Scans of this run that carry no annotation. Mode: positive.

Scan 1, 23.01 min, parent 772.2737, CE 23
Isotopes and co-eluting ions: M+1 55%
|Product m/z|Intensity|
|---|---|
|132.1600|80|
|190.8651|100|
|235.9577|98|
|276.2191|86|
|362.0835|89|
|376.2341|100|
|392.1991|84|
|421.8946|89|
|431.4350|92|
|444.3707|85|

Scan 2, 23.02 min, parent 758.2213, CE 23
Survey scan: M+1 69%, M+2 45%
|Product m/z|Intensity|
|---|---|
|87.8961|6|
|149.0451|13|
|167.0559|6|
|202.0894|8|
|221.0846|15|
|225.0436|10|
|239.0950|13|
|281.0502|28|
|295.1031|5|
|299.0615|100|
|341.0181|9|
|344.2192|5|
|355.0697|41|
|359.0279|26|
|380.1697|5|
|415.0359|34|
|429.0882|68|
|475.2808|5|
|503.1075|51|
|505.0221|5|
|706.4736|5|
|758.2154|7|

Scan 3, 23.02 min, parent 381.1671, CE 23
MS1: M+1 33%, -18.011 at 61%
|Product m/z|Intensity|
|---|---|
|50.5703|5|
|58.5035|4|
|61.3315|5|
|72.1585|4|
|79.2044|4|
|114.1805|4|
|122.8270|4|
|125.4990|5|
|140.2761|4|
|146.8372|4|
|299.6826|5|
|381.1671|100|

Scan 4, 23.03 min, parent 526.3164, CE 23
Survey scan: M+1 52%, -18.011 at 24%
|Product m/z|Intensity|
|---|---|
|73.3140|52|
|119.5935|65|
|131.4734|59|
|134.6457|59|
|170.9076|54|
|202.0895|100|
|305.8672|65|
|323.4916|67|
|364.5836|62|

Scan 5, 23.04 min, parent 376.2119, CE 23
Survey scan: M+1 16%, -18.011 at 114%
|Product m/z|Intensity|
|---|---|
|83.1131|45|
|137.1043|47|
|181.2235|45|
|228.9613|100|
|228.9741|68|
|257.7135|46|
|311.9374|47|
|318.7586|45|

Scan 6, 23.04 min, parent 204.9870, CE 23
|Product m/z|Intensity|
|---|---|
|65.9153|14|
|88.9782|18|
|204.9872|100|

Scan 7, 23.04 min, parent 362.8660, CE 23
|Product m/z|Intensity|
|---|---|
|113.0687|48|
|125.8583|47|
|140.0938|44|
|202.0896|100|
|233.0553|64|
|358.7716|53|
|362.8636|50|

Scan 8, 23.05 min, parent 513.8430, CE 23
|Product m/z|Intensity|
|---|---|
|79.0439|52|
|143.8896|63|
|187.9129|56|
|202.0895|100|
|268.2890|52|
|289.1141|59|
|482.1721|56|

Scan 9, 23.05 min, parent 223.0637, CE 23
|Product m/z|Intensity|
|---|---|
|104.9203|18|
|122.8817|19|
|165.1395|18|
|208.8318|18|
|223.0633|100|

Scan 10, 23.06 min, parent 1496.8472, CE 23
|Product m/z|Intensity|
|---|---|
|186.8721|49|
|186.9997|53|
|187.8563|50|
|202.0893|100|
|202.8507|50|
|219.2697|54|
|220.1760|50|
|234.9986|46|
|265.2403|57|
|384.2776|56|
|501.1900|58|
|552.3687|69|
|592.3180|53|
|987.4742|58|
|1297.4148|69|
|1307.7625|56|

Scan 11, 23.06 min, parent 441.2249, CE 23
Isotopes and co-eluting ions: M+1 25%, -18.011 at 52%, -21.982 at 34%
|Product m/z|Intensity|
|---|---|
|51.9276|3|
|56.0524|3|
|68.0309|3|
|70.9035|3|
|88.0181|3|
|168.0453|3|
|202.0895|6|
|220.9587|3|
|228.9691|5|
|239.9791|3|
|372.2313|4|
|395.4092|3|
|441.2242|100|

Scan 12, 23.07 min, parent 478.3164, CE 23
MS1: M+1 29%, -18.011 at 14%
|Product m/z|Intensity|
|---|---|
|128.9365|90|
|188.8569|86|
|209.0171|92|
|297.7609|88|
|309.0873|100|
|310.8556|91|
|314.3761|98|

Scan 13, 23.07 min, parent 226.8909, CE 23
|Product m/z|Intensity|
|---|---|
|53.3617|89|
|65.7016|91|
|87.7181|96|
|89.4268|99|
|104.5202|90|
|107.1398|100|
|126.6701|88|
|132.6226|96|
|189.6290|94|

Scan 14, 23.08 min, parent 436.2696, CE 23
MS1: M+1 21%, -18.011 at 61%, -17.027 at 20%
|Product m/z|Intensity|
|---|---|
|58.0783|81|
|95.1117|74|
|109.0187|92|
|128.0244|83|
|136.9099|75|
|147.9561|79|
|151.8097|78|
|167.2164|72|
|206.1000|81|
|228.9633|100|
|288.8149|80|
|370.2321|77|

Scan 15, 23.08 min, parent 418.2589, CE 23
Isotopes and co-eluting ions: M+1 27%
|Product m/z|Intensity|
|---|---|
|61.9008|100|
|92.8682|98|
|115.0384|96|
|142.9622|80|
|228.9618|98|
|307.7312|91|
|401.0335|81|

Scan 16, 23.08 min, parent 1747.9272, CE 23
|Product m/z|Intensity|
|---|---|
|152.2595|85|
|172.1072|99|
|376.1144|100|
|391.6406|89|
|434.1107|99|
|594.9747|90|
|699.5298|96|
|772.1535|88|
|1236.9264|97|

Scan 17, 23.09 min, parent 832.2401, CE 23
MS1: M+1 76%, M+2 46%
|Product m/z|Intensity|
|---|---|
|108.9278|9|
|188.1472|10|
|221.0844|12|
|228.9675|10|
|233.9145|11|
|250.0015|10|
|277.0311|10|
|281.0507|16|
|299.0626|28|
|355.0697|100|
|359.0276|11|
|415.0349|13|
|429.0891|14|
|463.5102|10|
|590.4464|11|
|644.4268|11|

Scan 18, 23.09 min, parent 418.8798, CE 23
|Product m/z|Intensity|
|---|---|
|64.1955|91|
|90.2637|87|
|106.7400|87|
|150.3768|89|
|203.2231|100|
|278.0357|78|

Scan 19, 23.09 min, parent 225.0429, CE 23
|Product m/z|Intensity|
|---|---|
|70.9830|24|
|90.9531|27|
|202.0894|40|
|225.0431|100|

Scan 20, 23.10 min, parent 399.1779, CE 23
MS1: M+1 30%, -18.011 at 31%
|Product m/z|Intensity|
|---|---|
|60.9232|2|
|157.9049|2|
|159.2089|2|
|182.0727|2|
|399.1775|100|

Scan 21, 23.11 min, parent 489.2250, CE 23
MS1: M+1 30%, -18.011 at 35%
|Product m/z|Intensity|
|---|---|
|58.9825|5|
|113.9676|5|
|228.9668|6|
|335.2573|5|
|489.2250|100|

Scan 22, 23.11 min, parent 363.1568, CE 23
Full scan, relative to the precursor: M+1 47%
|Product m/z|Intensity|
|---|---|
|52.9776|16|
|112.1045|19|
|138.9269|20|
|202.0893|29|
|233.0540|27|
|265.1927|19|
|298.3223|21|
|363.1567|100|

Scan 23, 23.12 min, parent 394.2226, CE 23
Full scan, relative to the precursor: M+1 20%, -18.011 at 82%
|Product m/z|Intensity|
|---|---|
|94.9471|48|
|131.8222|58|
|202.0896|100|
|275.7837|52|

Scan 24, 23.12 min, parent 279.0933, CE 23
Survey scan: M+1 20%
|Product m/z|Intensity|
|---|---|
|57.0087|5|
|214.8963|6|
|228.9649|7|
|279.0932|100|

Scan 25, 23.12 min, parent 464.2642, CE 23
|Product m/z|Intensity|
|---|---|
|64.0749|100|
|71.9002|96|
|74.0881|94|
|74.9544|89|
|192.7973|91|
|317.3351|98|
|412.2579|95|
|458.4358|90|

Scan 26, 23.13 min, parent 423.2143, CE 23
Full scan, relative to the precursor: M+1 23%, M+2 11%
|Product m/z|Intensity|
|---|---|
|57.1698|7|
|95.0755|5|
|204.6459|5|
|228.9654|8|
|423.2138|100|

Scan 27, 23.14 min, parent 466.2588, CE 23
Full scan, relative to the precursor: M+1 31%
|Product m/z|Intensity|
|---|---|
|216.1418|81|
|227.8768|100|
|256.2189|78|
|348.8615|78|
|376.7781|82|
|448.7962|91|

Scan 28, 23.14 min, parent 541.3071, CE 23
|Product m/z|Intensity|
|---|---|
|79.9386|74|
|81.9233|72|
|248.2345|73|
|403.0028|77|
|412.1539|100|

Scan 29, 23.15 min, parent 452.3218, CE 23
|Product m/z|Intensity|
|---|---|
|73.8898|50|
|78.0575|54|
|79.8742|60|
|195.8122|54|
|228.9589|77|
|228.9713|100|

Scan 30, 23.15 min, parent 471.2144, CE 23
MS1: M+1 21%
|Product m/z|Intensity|
|---|---|
|51.8999|15|
|53.9329|16|
|197.2166|19|
|202.0782|73|
|319.6809|16|
|359.7853|20|
|471.2138|100|

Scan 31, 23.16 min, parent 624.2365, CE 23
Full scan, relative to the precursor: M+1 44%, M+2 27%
|Product m/z|Intensity|
|---|---|
|81.0310|22|
|88.1138|21|
|101.9395|21|
|103.1311|21|
|172.1011|25|
|202.0783|100|
|228.9653|33|
|447.2035|19|
|486.5614|21|

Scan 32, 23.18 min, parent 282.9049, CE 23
|Product m/z|Intensity|
|---|---|
|68.8957|16|
|82.1160|17|
|109.0374|18|
|132.0759|17|
|197.8214|18|
|202.0778|100|
|230.8901|16|

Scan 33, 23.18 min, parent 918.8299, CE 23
|Product m/z|Intensity|
|---|---|
|151.9649|22|
|202.0784|100|
|299.1414|23|
|472.9091|30|

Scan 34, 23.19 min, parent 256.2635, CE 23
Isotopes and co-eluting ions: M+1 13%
|Product m/z|Intensity|
|---|---|
|202.0779|3|
|256.2633|100|

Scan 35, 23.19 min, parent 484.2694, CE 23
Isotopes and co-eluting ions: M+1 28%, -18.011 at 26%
|Product m/z|Intensity|
|---|---|
|67.9854|19|
|88.9784|23|
|189.8709|16|
|202.0675|19|
|202.0775|100|
|203.0815|17|
|243.9312|18|
|484.2761|65|

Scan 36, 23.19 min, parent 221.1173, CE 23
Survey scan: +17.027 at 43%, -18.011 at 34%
|Product m/z|Intensity|
|---|---|
|75.1050|5|
|87.9763|6|
|90.9766|29|
|138.0261|6|
|202.0775|32|
|211.9850|5|
|221.1172|100|

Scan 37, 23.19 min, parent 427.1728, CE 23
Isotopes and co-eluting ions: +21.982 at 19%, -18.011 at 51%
|Product m/z|Intensity|
|---|---|
|79.9016|17|
|202.0779|100|
|204.7758|15|
|204.7879|16|
|332.8448|15|
|427.1723|99|

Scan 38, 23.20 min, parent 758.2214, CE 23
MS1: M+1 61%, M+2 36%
|Product m/z|Intensity|
|---|---|
|80.9482|6|
|112.8509|5|
|149.0450|16|
|167.0557|10|
|221.0848|20|
|225.0432|7|
|228.9598|6|
|239.0952|15|
|268.9034|5|
|281.0506|38|
|295.1032|7|
|299.0617|100|
|299.0824|8|
|341.0191|15|
|355.0701|43|
|359.0286|42|
|406.1884|5|
|415.0367|52|
|429.0890|55|
|454.7692|5|
|503.1071|45|
|557.6780|5|
|563.0684|6|

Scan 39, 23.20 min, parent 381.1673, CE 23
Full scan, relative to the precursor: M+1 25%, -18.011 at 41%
|Product m/z|Intensity|
|---|---|
|127.8543|5|
|168.1587|6|
|183.0637|4|
|200.7998|6|
|200.9906|6|
|202.0895|11|
|202.8296|5|
|381.1671|100|

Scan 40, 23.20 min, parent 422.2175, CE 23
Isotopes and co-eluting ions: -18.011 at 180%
|Product m/z|Intensity|
|---|---|
|68.9860|50|
|112.9113|43|
|114.0822|44|
|167.1569|42|
|202.0895|100|

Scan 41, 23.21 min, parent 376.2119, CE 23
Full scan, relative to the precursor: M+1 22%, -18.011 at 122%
|Product m/z|Intensity|
|---|---|
|50.2024|68|
|52.7722|100|
|53.1883|77|
|58.5299|78|
|61.6229|87|
|76.5197|75|
|76.8636|72|
|86.5940|71|
|100.8199|73|
|106.6460|77|
|122.2773|88|
|170.5473|85|
|228.9613|99|
|298.1812|72|

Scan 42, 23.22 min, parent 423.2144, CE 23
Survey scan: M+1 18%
|Product m/z|Intensity|
|---|---|
|55.9713|88|
|81.9490|100|
|164.9207|78|
|185.1964|84|
|368.3215|91|

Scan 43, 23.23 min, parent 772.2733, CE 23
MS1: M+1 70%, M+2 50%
|Product m/z|Intensity|
|---|---|
|80.9480|100|
|82.8905|43|
|88.9783|52|
|184.9319|34|
|202.0893|81|
|209.9673|35|
|383.9769|49|
|449.8946|36|

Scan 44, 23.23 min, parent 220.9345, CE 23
|Product m/z|Intensity|
|---|---|
|76.9344|14|
|90.9766|100|
|103.9110|14|
|110.0718|15|
|125.1196|17|
|145.9945|15|
|155.1644|12|
|183.8930|13|

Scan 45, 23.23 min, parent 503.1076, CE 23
|Product m/z|Intensity|
|---|---|
|68.0035|35|
|81.0852|37|
|141.1439|38|
|149.0452|43|
|201.0148|35|
|281.0529|40|
|299.0613|75|
|338.1831|35|
|355.0444|32|
|359.0278|44|
|415.0385|100|
|420.3015|40|

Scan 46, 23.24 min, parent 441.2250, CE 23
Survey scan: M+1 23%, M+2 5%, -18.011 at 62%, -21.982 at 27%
|Product m/z|Intensity|
|---|---|
|93.0067|3|
|101.0093|3|
|228.9698|6|
|242.9855|3|
|248.2275|3|
|371.1620|3|
|388.2903|3|
|441.2246|100|

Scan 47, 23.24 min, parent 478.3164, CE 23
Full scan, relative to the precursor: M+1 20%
|Product m/z|Intensity|
|---|---|
|58.9257|73|
|64.0446|83|
|107.8462|85|
|130.8957|100|
|217.1978|83|
|228.9662|92|
|318.6743|90|
|328.2165|79|

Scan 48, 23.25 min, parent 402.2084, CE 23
|Product m/z|Intensity|
|---|---|
|103.1136|100|
|130.8673|80|
|204.1680|88|
|222.8556|75|
|399.4705|94|

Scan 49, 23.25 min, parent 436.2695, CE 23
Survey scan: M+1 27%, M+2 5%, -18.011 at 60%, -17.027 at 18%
|Product m/z|Intensity|
|---|---|
|54.9112|62|
|110.1497|56|
|203.8436|58|
|228.9653|100|

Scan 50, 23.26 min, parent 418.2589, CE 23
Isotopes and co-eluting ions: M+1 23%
|Product m/z|Intensity|
|---|---|
|50.7569|75|
|55.4125|78|
|60.8107|79|
|66.7096|74|
|67.8198|82|
|74.7511|75|
|80.3760|77|
|98.7477|72|
|129.0818|77|
|216.5481|100|
|302.8677|90|
|388.7590|96|
|397.5616|74|

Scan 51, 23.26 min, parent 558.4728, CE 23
|Product m/z|Intensity|
|---|---|
|88.1120|83|
|217.1512|78|
|247.1102|100|
|257.7601|87|
|313.6651|89|
|331.2501|88|
|535.3356|84|

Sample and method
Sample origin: Homo sapiens
MS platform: Thermo Orbitrap Exploris 240
Material: cultured fibroblast cells
Treatment: mock infection
Strain: HFF-hTERT fibroblasts
Time: 72 hours post infection
Sample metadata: sample source: Primary human fibroblast cells (HFF); chromatography: Reversed phase; Phenomenex Kinetex C18 (100 x 2.1mm,2.6um)
Study: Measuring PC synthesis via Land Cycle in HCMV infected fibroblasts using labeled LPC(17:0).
